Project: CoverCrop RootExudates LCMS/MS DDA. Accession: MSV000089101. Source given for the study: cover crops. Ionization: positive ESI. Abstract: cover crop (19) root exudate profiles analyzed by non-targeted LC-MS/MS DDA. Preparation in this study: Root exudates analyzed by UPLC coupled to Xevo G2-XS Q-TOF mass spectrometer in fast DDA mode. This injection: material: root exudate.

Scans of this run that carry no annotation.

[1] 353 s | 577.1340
(149.0272,41)
(179.0328,22)
(207.0635,29)
(207.0707,30)
(229.0426,34)
(229.0531,48)
(265.1056,55)
(265.1191,30)
(329.1902,17)
(330.2598,16)
(363.0714,100)
(364.0771,18)
(379.1969,23)
(403.1034,26)
(421.1037,14)
(429.1367,17)
(430.1999,38)
(560.2772,26)

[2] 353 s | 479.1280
(149.0237,5)
(207.0654,19)
(215.0514,3)
(265.1071,100)
(266.1111,13)
(375.1049,6)

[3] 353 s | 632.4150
(89.0658,51)
(207.0595,51)
(213.0885,49)
(260.0866,71)
(277.1779,66)
(293.1366,78)
(325.1366,49)
(373.0803,51)
(388.9704,56)
(410.2372,49)
(444.1742,65)
(456.2718,60)
(462.1331,58)
(481.1192,51)
(500.2747,78)
(583.3132,100)
(598.6184,60)
(624.3718,53)

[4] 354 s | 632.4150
(55.0229,80)
(133.0845,68)
(144.0775,67)
(207.0679,68)
(340.0932,48)
(397.2852,48)
(411.3284,50)
(426.3456,63)
(456.1734,61)
(481.3019,50)
(490.7625,50)
(494.2677,77)
(556.2542,54)
(568.4193,100)
(615.3056,93)
(615.3228,47)
(623.4749,68)
(624.3511,60)

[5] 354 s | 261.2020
(97.0764,100)
(179.1538,69)
(180.1602,4)

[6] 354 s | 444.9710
(114.0903,78)
(149.0220,26)
(155.1276,11)
(196.1721,18)
(207.0716,32)
(213.1975,18)
(220.1822,16)
(229.0437,16)
(322.2482,11)
(324.7590,23)
(328.2227,15)
(362.1401,49)
(362.1604,13)
(363.1414,100)
(364.1370,13)
(404.1029,18)
(435.7782,12)
(439.3696,18)

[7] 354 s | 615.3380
(133.0864,29)
(144.0739,14)
(207.0707,25)
(208.0686,15)
(243.1020,16)
(396.8069,14)
(406.2264,17)
(426.9984,17)
(451.9908,14)
(453.1201,100)
(454.1282,19)
(461.2491,16)
(491.2457,25)
(518.7451,17)
(540.1889,17)
(561.1041,14)
(598.2850,17)
(598.3049,14)

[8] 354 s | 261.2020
(97.0760,100)
(179.1537,76)
(180.1580,4)

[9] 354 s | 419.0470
(112.1098,40)
(114.0938,33)
(121.1012,39)
(149.0271,30)
(166.1219,31)
(189.0574,35)
(207.0716,64)
(208.0732,46)
(245.0305,43)
(247.0595,100)
(247.1209,35)
(266.1145,49)
(277.0646,39)
(309.1674,32)
(335.0413,43)
(337.0746,37)
(343.1273,53)
(384.1849,32)

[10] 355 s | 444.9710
(114.0893,54)
(114.0969,60)
(166.1274,19)
(196.1699,13)
(207.0622,19)
(208.0688,17)
(209.1683,23)
(212.1774,24)
(228.1635,15)
(229.0515,19)
(230.0465,26)
(268.2135,14)
(362.1378,100)
(363.1318,16)
(363.1445,48)
(363.1711,15)
(364.1422,16)
(439.3605,15)

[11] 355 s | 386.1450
(149.0221,10)
(150.0258,4)
(155.0316,6)
(155.0417,3)
(207.0665,12)
(213.0743,9)
(260.1076,38)
(260.1231,5)
(261.1056,6)
(261.1195,6)
(266.2502,4)
(284.2643,3)
(286.0871,95)
(287.0943,11)
(304.0975,100)
(305.0938,8)
(305.1075,14)

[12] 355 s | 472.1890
(149.0259,3)
(372.1239,6)
(390.1339,100)
(391.1359,19)
(391.1526,5)

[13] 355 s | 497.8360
(114.0922,100)
(115.0905,7)
(149.0243,9)
(207.0625,10)
(210.1519,11)
(228.1527,21)
(228.1631,28)
(268.2121,41)
(268.7170,16)
(340.2654,9)
(341.2523,19)
(360.3150,7)
(368.7936,10)
(392.2947,9)
(396.3150,7)
(416.3249,11)
(425.3260,10)
(471.3775,8)

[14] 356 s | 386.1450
(149.0247,19)
(155.0328,3)
(207.0663,9)
(213.0725,17)
(247.0621,7)
(260.1068,43)
(261.1102,8)
(286.0880,76)
(287.0872,6)
(287.1003,8)
(304.0972,100)
(305.1008,14)

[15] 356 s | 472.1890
(89.0627,5)
(138.0921,3)
(149.0263,3)
(207.0662,7)
(248.1734,4)
(343.3055,4)
(363.1395,3)
(372.1248,8)
(390.1355,100)
(390.1751,4)
(391.1416,25)

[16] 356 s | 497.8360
(114.0916,100)
(166.1245,10)
(196.1687,12)
(207.0695,11)
(210.1442,10)
(210.1521,11)
(227.1742,16)
(228.1604,57)
(228.1731,14)
(268.2148,26)
(268.7109,11)
(276.7355,15)
(322.2440,12)
(341.2444,34)
(352.7851,21)
(425.3247,13)
(464.2595,11)
(491.3874,14)

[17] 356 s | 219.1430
(91.0555,7)
(105.0695,17)
(119.0861,13)
(121.1004,16)
(121.1077,8)
(133.0994,22)
(145.1052,9)
(147.1171,7)
(155.0895,8)
(157.1016,9)
(161.0959,13)
(161.1307,16)
(161.1397,10)
(173.0944,9)
(175.1566,8)
(187.1083,8)
(203.1376,43)
(203.1475,100)

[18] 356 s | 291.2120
(109.0759,6)
(110.0601,32)
(127.0910,41)
(133.0727,5)
(136.0889,5)
(150.1305,11)
(164.1537,8)
(171.1688,6)
(178.1267,6)
(192.1407,31)
(209.1666,100)
(210.1093,6)
(210.1582,5)
(210.1689,9)
(210.1787,5)

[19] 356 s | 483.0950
(95.0875,20)
(114.0890,22)
(149.0276,19)
(207.0661,35)
(214.2019,19)
(215.0521,47)
(229.0454,33)
(265.1188,19)
(268.2085,17)
(305.1818,16)
(309.0690,19)
(335.1101,40)
(363.0637,100)
(363.0785,73)
(367.1134,17)
(385.1093,38)
(402.1314,25)
(441.2155,17)

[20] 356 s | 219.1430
(105.0727,27)
(107.0819,10)
(117.0681,13)
(119.0852,37)
(121.1019,31)
(133.1002,34)
(145.1010,11)
(146.0728,11)
(159.0310,10)
(159.1225,14)
(160.1293,12)
(161.0982,17)
(161.1379,16)
(173.0973,32)
(201.0454,9)
(203.1439,100)
(204.1399,11)
(204.1518,21)

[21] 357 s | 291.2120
(91.0591,10)
(109.0816,6)
(110.0594,26)
(127.0860,33)
(133.0983,5)
(148.0832,5)
(150.1299,19)
(164.1358,5)
(164.1466,6)
(165.0838,5)
(170.0769,5)
(191.1534,10)
(191.1603,15)
(192.1353,27)
(192.1472,9)
(209.1646,100)
(210.1688,9)
(273.2315,12)

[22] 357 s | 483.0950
(89.0665,38)
(114.0914,55)
(149.0294,68)
(207.0645,86)
(210.1472,38)
(212.1271,28)
(215.0549,71)
(229.0521,56)
(241.0439,26)
(270.1364,36)
(276.7313,32)
(335.1064,36)
(363.0620,60)
(363.0758,100)
(364.0818,27)
(367.1179,56)
(393.2193,28)
(402.1360,27)

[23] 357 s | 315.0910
(145.1039,12)
(151.0763,50)
(159.0833,82)
(171.0803,14)
(173.0955,36)
(173.1019,13)
(177.0921,42)
(179.0721,33)
(185.0980,100)
(199.1161,44)
(217.0813,23)
(217.0913,27)
(219.1009,45)
(231.1004,84)
(231.1132,23)
(233.1246,14)
(245.1186,17)
(252.1492,17)

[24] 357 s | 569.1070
(149.0271,7)
(193.0615,5)
(207.0608,13)
(207.0704,22)
(215.0516,29)
(229.0411,7)
(229.0506,6)
(265.1069,17)
(305.0949,9)
(363.0702,100)
(363.0977,6)
(364.0695,14)
(364.0829,5)
(395.0686,6)
(403.1006,23)
(421.1088,39)
(422.1170,17)
(453.1148,24)

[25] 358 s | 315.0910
(69.0713,16)
(95.0876,16)
(123.1180,34)
(147.0869,16)
(151.0801,27)
(159.0818,74)
(171.0841,52)
(173.0937,42)
(173.1026,61)
(174.0993,16)
(177.0955,20)
(179.0652,22)
(185.0960,59)
(186.1045,17)
(217.0835,22)
(219.1067,31)
(231.1034,100)
(245.1144,16)

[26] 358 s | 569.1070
(149.0287,14)
(207.0677,39)
(215.0493,26)
(229.0490,13)
(265.1012,18)
(265.1145,19)
(305.1044,9)
(363.0692,100)
(364.0744,12)
(364.0903,7)
(378.2583,5)
(403.1006,21)
(421.1082,66)
(422.1136,10)
(453.1116,12)
(453.1338,6)
(454.1208,8)
(472.2662,8)

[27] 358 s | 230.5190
(82.9830,26)
(128.0625,27)
(129.0758,48)
(132.0712,20)
(141.0719,31)
(142.0805,69)
(144.0775,40)
(146.0933,30)
(152.0623,22)
(157.0620,20)
(157.0959,25)
(172.0810,30)
(172.0894,43)
(185.1015,100)
(186.1248,23)
(202.0846,21)
(215.1674,43)
(216.0875,31)

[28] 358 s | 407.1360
(114.0913,19)
(142.0675,10)
(148.1335,17)
(149.0197,20)
(149.0280,24)
(155.1333,13)
(196.1729,17)
(207.0662,9)
(209.1660,10)
(210.1449,9)
(210.1528,12)
(225.0698,14)
(229.0697,100)
(249.1888,9)
(268.2134,11)
(281.1717,46)
(350.2187,8)
(389.2372,16)

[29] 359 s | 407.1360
(114.0895,36)
(114.0976,37)
(148.1218,16)
(149.0229,15)
(149.0311,12)
(155.1366,42)
(157.1426,12)
(207.0701,24)
(220.1864,16)
(225.0641,20)
(229.0694,100)
(230.0772,12)
(281.1620,26)
(291.2037,18)
(322.2540,12)
(325.1644,18)
(349.2141,13)
(389.1739,16)

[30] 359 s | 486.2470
(149.0223,78)
(207.0634,100)
(404.1746,69)

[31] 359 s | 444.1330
(114.0929,52)
(149.0242,40)
(192.1014,18)
(207.0626,29)
(207.0742,32)
(210.1536,28)
(229.0425,25)
(229.0527,43)
(265.1077,25)
(273.0710,22)
(273.0806,37)
(287.0175,17)
(330.6581,18)
(344.1393,22)
(345.0567,64)
(362.1471,42)
(363.1379,18)
(403.1002,100)

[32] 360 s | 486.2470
(104.0532,52)
(114.0903,51)
(149.0253,100)
(265.2122,59)

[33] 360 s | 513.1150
(77.0422,54)
(117.0562,38)
(133.0842,30)
(145.0696,30)
(149.0223,31)
(207.0056,30)
(207.0611,95)
(207.0726,100)
(265.9552,84)
(308.1125,30)
(359.6760,35)
(360.2662,35)
(375.3305,33)
(387.0145,40)
(393.1134,37)
(401.0913,38)
(419.1792,30)
(485.2421,31)

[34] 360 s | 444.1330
(84.0936,20)
(112.1139,23)
(114.0897,22)
(149.0200,34)
(149.0287,33)
(155.1320,20)
(192.1024,27)
(207.0632,41)
(229.0450,61)
(229.0638,19)
(247.0609,44)
(273.0748,34)
(344.1295,24)
(345.0583,100)
(362.1398,24)
(363.1384,25)
(385.1176,23)
(403.1036,51)

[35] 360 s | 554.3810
(114.0915,57)
(157.0530,29)
(207.0656,71)
(210.1543,38)
(228.1611,87)
(268.7156,36)
(341.2474,56)
(352.7853,34)
(359.7755,30)
(397.7958,31)
(409.3288,100)
(410.3341,37)
(415.8249,28)
(425.3197,33)
(425.3363,44)
(425.8239,37)
(481.8621,48)
(491.4027,34)

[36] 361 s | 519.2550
(149.0218,14)
(149.0299,20)
(197.1790,12)
(207.0678,100)
(229.0473,33)
(256.2115,11)
(265.1098,24)
(305.1052,15)
(323.1002,29)
(332.1287,17)
(334.9996,12)
(357.9435,11)
(371.2167,11)
(389.8134,11)
(437.8289,15)
(483.2577,11)
(501.2425,12)
(514.7227,28)

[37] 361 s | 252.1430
(124.0768,24)
(194.1006,4)
(195.1064,11)
(196.1116,21)
(208.1096,5)
(209.1151,4)
(210.1317,9)
(222.1287,13)
(223.1326,21)
(224.1495,5)
(236.1412,43)
(236.1560,18)
(237.0672,5)
(237.1538,100)
(238.1545,8)

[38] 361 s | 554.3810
(114.0912,87)
(207.0657,44)
(210.1490,33)
(210.1635,28)
(228.1593,100)
(265.1162,24)
(268.2094,23)
(323.2452,26)
(324.7533,28)
(324.7684,23)
(341.2419,41)
(359.7901,31)
(409.3342,37)
(416.8196,25)
(417.8490,24)
(425.3288,43)
(473.3486,22)
(482.3720,32)

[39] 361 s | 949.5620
(133.0886,1)
(544.2918,1)
(578.2597,2)
(579.2768,2)
(579.4733,1)
(580.0968,2)
(599.0118,1)
(683.3290,3)
(764.5013,1)
(765.1349,1)
(834.8509,1)
(853.8641,1)
(867.9833,1)
(874.5109,1)
(906.4225,1)
(932.7969,3)
(940.9071,1)
(949.5563,100)

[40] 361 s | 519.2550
(114.0960,32)
(121.0804,32)
(149.0222,100)
(167.0910,34)
(207.0676,73)
(207.0783,36)
(210.1474,46)
(229.0516,100)
(265.0979,37)
(265.1087,79)
(268.2151,33)
(325.2635,40)
(326.2543,48)
(365.1489,42)
(411.0588,35)
(433.0226,32)
(457.8983,69)
(465.2762,39)

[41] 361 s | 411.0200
(91.0659,20)
(114.0903,23)
(114.1058,25)
(121.1073,22)
(149.0228,100)
(149.0368,20)
(186.9720,22)
(204.9844,26)
(215.1080,26)
(217.1010,23)
(228.1711,20)
(247.0655,21)
(247.1127,19)
(266.1463,24)
(284.2283,24)
(297.0439,22)
(332.1595,27)
(353.1161,19)

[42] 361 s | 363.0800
(149.0233,100)
(150.0291,5)
(189.0547,13)
(207.0650,23)

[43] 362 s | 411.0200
(112.0794,25)
(112.1106,21)
(114.0920,34)
(114.0985,20)
(123.0612,22)
(149.0213,69)
(149.0292,51)
(156.1237,21)
(196.1733,26)
(204.9825,100)
(207.0643,20)
(210.1483,27)
(247.0634,30)
(247.1185,22)
(266.2220,27)
(304.1560,20)
(353.0054,25)
(371.1863,20)

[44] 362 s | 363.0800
(99.0086,4)
(121.0294,7)
(149.0235,100)
(150.0337,4)
(189.0564,11)
(207.0654,26)

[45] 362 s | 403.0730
(114.0929,17)
(115.0604,7)
(149.0259,14)
(150.0295,5)
(179.0309,6)
(207.0638,19)
(207.0726,7)
(213.1964,6)
(229.0490,14)
(247.0599,12)
(265.1059,5)
(304.1880,5)
(331.2083,100)
(331.2217,30)
(332.2143,21)
(332.2271,5)
(345.1702,5)
(363.1878,5)

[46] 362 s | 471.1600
(149.0246,12)
(149.0346,4)
(171.0657,13)
(189.1369,8)
(195.0615,25)
(196.0709,6)
(207.0624,7)
(213.0736,23)
(213.0871,7)
(265.1045,4)
(281.1009,100)
(282.1042,9)
(299.1096,69)
(300.1104,5)
(367.1378,58)
(368.1384,13)
(385.1473,43)
(386.1496,8)

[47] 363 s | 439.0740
(112.1126,70)
(114.0889,26)
(114.0959,29)
(149.0206,82)
(149.0359,21)
(193.0489,65)
(207.0667,17)
(213.1997,17)
(233.0395,42)
(247.0579,23)
(275.1057,15)
(277.0595,14)
(282.1451,14)
(289.1275,14)
(291.0857,100)
(357.0165,38)
(358.1520,15)
(381.0595,35)

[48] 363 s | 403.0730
(112.1100,6)
(114.0914,9)
(135.0796,6)
(149.0243,4)
(157.0508,4)
(172.1655,6)
(189.0574,7)
(207.0624,13)
(209.1585,5)
(229.0475,6)
(247.0624,6)
(265.1072,5)
(321.1336,4)
(322.2516,7)
(331.2112,100)
(332.2195,23)
(367.2268,5)
(385.6604,5)

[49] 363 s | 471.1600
(149.0257,14)
(171.0654,13)
(189.1406,7)
(195.0643,35)
(207.0664,6)
(213.0707,16)
(213.0799,6)
(265.1126,4)
(281.1011,100)
(282.0970,4)
(282.1137,3)
(299.1112,46)
(300.1138,5)
(367.1358,54)
(367.1501,11)
(368.1365,4)
(385.1467,40)

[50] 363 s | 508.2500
(114.0925,80)
(207.0629,100)
(228.1281,55)
(265.1025,64)
(298.1206,72)
(408.2765,60)
(409.2281,56)
(419.2075,64)

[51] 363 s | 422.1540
(87.0475,4)
(88.0424,4)
(116.0346,7)
(149.0235,100)
(149.0317,22)
(150.0257,4)
(157.0459,4)
(170.1183,32)
(170.1327,5)
(198.1192,3)
(207.0636,74)
(208.0650,7)
(208.0743,5)
(210.1591,4)
(238.1443,4)
(355.2649,3)

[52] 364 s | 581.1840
(207.0663,17)
(207.0778,5)
(208.0656,5)
(225.1041,10)
(229.0566,4)
(265.1077,100)
(266.1122,10)
(271.1010,5)
(271.1152,10)
(299.1090,7)
(453.1139,30)
(509.8569,5)
(518.7209,5)
(529.1470,4)
(536.2999,5)
(563.2086,5)
(564.1509,6)
(581.1881,5)

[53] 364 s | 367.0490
(114.0935,4)
(138.0969,3)
(150.0753,3)
(155.1378,3)
(157.0814,5)
(171.0021,5)
(171.0169,4)
(171.0534,4)
(173.1372,4)
(179.0714,5)
(184.9940,4)
(216.1003,3)
(247.0589,100)
(248.0630,10)
(285.1633,11)
(286.1330,4)
(327.1312,3)
(349.2045,6)

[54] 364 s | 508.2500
(207.0636,70)
(361.3226,100)

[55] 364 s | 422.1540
(83.0882,4)
(88.0389,4)
(149.0237,100)
(150.0291,9)
(157.0497,4)
(166.0575,3)
(170.1188,27)
(198.1125,6)
(199.1168,3)
(207.0649,40)
(207.0811,7)
(208.0692,9)
(228.1661,8)
(341.1858,4)

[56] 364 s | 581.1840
(149.0231,10)
(207.0683,6)
(207.0775,13)
(225.1048,6)
(265.1084,100)
(266.1056,4)
(268.2160,4)
(271.1024,6)
(300.1107,4)
(317.1950,4)
(329.7148,5)
(335.1287,6)
(400.1841,4)
(416.8159,6)
(453.1117,12)
(453.1292,9)
(563.2006,5)
(564.1512,6)

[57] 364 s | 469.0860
(121.0687,40)
(149.0311,100)
(207.0644,74)
(207.0768,44)
(222.1043,21)
(229.0443,69)
(265.1167,21)
(281.0944,26)
(282.2732,30)
(295.0760,49)
(308.0430,23)
(321.1369,97)
(322.1320,30)
(335.2928,48)
(355.1003,25)
(386.9584,48)
(388.1180,72)
(416.2612,38)

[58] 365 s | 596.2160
(89.0599,12)
(149.0244,100)
(150.0263,4)
(150.0352,3)
(186.8707,3)
(193.0519,9)
(207.0667,3)
(237.0768,10)
(281.1045,27)
(282.1077,9)
(325.1306,6)
(417.4387,3)
(473.1461,57)
(474.1463,10)
(487.8740,3)
(547.0697,4)
(587.9721,5)
(596.2120,5)

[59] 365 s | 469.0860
(89.0671,36)
(114.0940,26)
(207.0718,32)
(223.1170,39)
(228.1732,48)
(229.0546,38)
(240.1693,31)
(268.1184,26)
(269.2215,26)
(296.7429,33)
(305.2761,29)
(336.2315,28)
(337.2102,27)
(354.1826,29)
(388.1125,100)
(388.1330,27)
(388.1506,28)
(423.1721,26)

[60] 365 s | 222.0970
(124.0270,3)
(190.0685,4)
(191.0698,3)
(192.0835,7)
(206.0985,29)
(207.1048,100)
(208.1073,9)
(208.1184,6)

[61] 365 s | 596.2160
(89.0591,11)
(149.0184,27)
(149.0279,100)
(150.0284,10)
(193.0522,29)
(199.0576,7)
(207.0647,9)
(215.0976,10)
(237.0795,12)
(281.1011,52)
(407.2070,7)
(446.8163,8)
(473.1435,37)
(473.1624,8)
(510.3974,7)
(514.7296,8)
(515.2076,7)
(519.2075,8)

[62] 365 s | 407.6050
(100.1124,12)
(114.0915,100)
(149.0311,12)
(155.1316,18)
(166.1255,12)
(182.0737,10)
(196.1722,31)
(210.1466,15)
(213.1997,13)
(225.0709,9)
(227.1760,12)
(229.0672,11)
(268.2109,17)
(290.1842,9)
(296.7469,11)
(326.1753,11)
(343.3115,11)
(367.1840,16)

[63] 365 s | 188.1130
(79.0512,40)
(80.0584,6)
(95.0843,10)
(105.0689,9)
(106.0622,61)
(106.0683,100)
(107.0512,6)
(107.0701,12)
(115.0516,11)
(117.0774,12)
(128.0578,11)
(130.0295,5)
(143.0837,6)
(145.0778,7)
(145.1010,7)
(173.0590,15)
(174.1190,6)
(185.0829,7)

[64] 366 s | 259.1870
(55.0571,3)
(68.0483,18)
(83.0831,4)
(83.0880,11)
(95.0605,58)
(150.1290,58)
(151.1305,4)
(177.1395,100)
(178.1453,7)

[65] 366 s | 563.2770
(137.0706,11)
(149.0231,14)
(157.0492,14)
(207.0674,100)
(215.0931,5)
(238.1469,5)
(265.1109,12)
(325.0844,5)
(490.2202,7)

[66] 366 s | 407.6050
(96.0809,10)
(100.1139,25)
(114.0891,100)
(114.0954,67)
(155.1287,14)
(196.1700,12)
(209.1639,12)
(210.1534,17)
(212.1722,11)
(213.1960,13)
(220.1833,13)
(220.1917,12)
(227.1842,10)
(247.0544,13)
(267.7324,10)
(268.2095,10)
(326.2800,21)
(332.2423,12)

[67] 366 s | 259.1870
(68.0480,10)
(68.0531,9)
(83.0858,12)
(95.0610,41)
(150.1280,38)
(150.1350,11)
(177.1389,100)

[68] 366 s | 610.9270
(114.0926,28)
(228.1599,35)
(341.2445,57)
(397.2981,25)
(416.3154,22)
(417.8468,17)
(425.3323,26)
(472.8718,28)
(481.8596,23)
(529.4011,17)
(538.3975,17)
(538.9137,34)
(539.4158,20)
(545.4020,16)
(601.9337,39)
(601.9628,20)
(602.4460,56)
(610.9340,100)

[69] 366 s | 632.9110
(121.0341,57)
(207.0663,83)
(254.0726,57)
(268.2186,70)
(341.9095,64)
(454.3415,100)
(471.2200,100)
(494.9843,57)
(509.3336,59)
(528.9346,70)
(538.4384,59)
(551.2191,82)
(561.9146,66)
(569.3922,76)
(589.2381,73)
(602.4100,97)
(616.2217,72)
(619.8077,57)

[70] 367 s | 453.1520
(103.0402,8)
(113.0247,63)
(114.0934,7)
(114.1008,12)
(149.0275,12)
(171.0654,100)
(172.0756,11)
(207.0634,6)
(207.0727,9)
(209.0786,8)
(210.1586,6)
(241.1098,7)
(265.1078,6)
(336.2673,6)
(354.1463,7)
(371.1669,10)
(372.1581,7)
(436.2239,11)

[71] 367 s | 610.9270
(114.0925,53)
(207.0644,22)
(210.1449,20)
(228.1553,34)
(265.1126,23)
(341.2549,26)
(359.7758,30)
(381.2995,20)
(397.3011,33)
(473.3659,29)
(481.8630,72)
(538.3998,58)
(538.4200,100)
(538.9069,45)
(545.4066,21)
(601.9229,28)
(601.9435,70)
(602.4337,28)

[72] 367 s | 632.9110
(157.0504,49)
(170.8770,63)
(265.1105,100)
(336.0490,58)
(342.0715,51)
(415.2476,56)
(445.3406,57)
(460.3401,71)
(474.1034,60)
(506.0591,57)
(568.9031,67)
(569.5005,54)
(594.0806,62)
(598.3536,69)
(601.6967,80)
(615.2032,56)
(615.2448,55)
(625.3470,75)

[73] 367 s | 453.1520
(113.0220,41)
(120.0759,4)
(121.0662,4)
(149.0198,6)
(151.0849,9)
(166.0925,4)
(171.0671,100)
(212.1845,4)
(230.0443,4)
(232.1181,4)
(275.0516,4)
(356.1282,6)
(368.3122,6)
(371.1354,5)
(372.0759,9)
(372.1336,4)
(373.2538,4)
(436.0476,4)

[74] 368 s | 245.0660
(105.0312,5)
(115.0649,5)
(138.9714,5)
(139.0548,6)
(143.0311,5)
(164.1459,10)
(188.1467,5)
(202.0800,100)
(215.0873,34)
(216.0945,21)
(217.0963,7)
(217.1044,26)
(226.0803,48)
(227.0825,21)
(227.0969,6)
(228.0896,6)
(228.1037,9)
(231.1104,9)
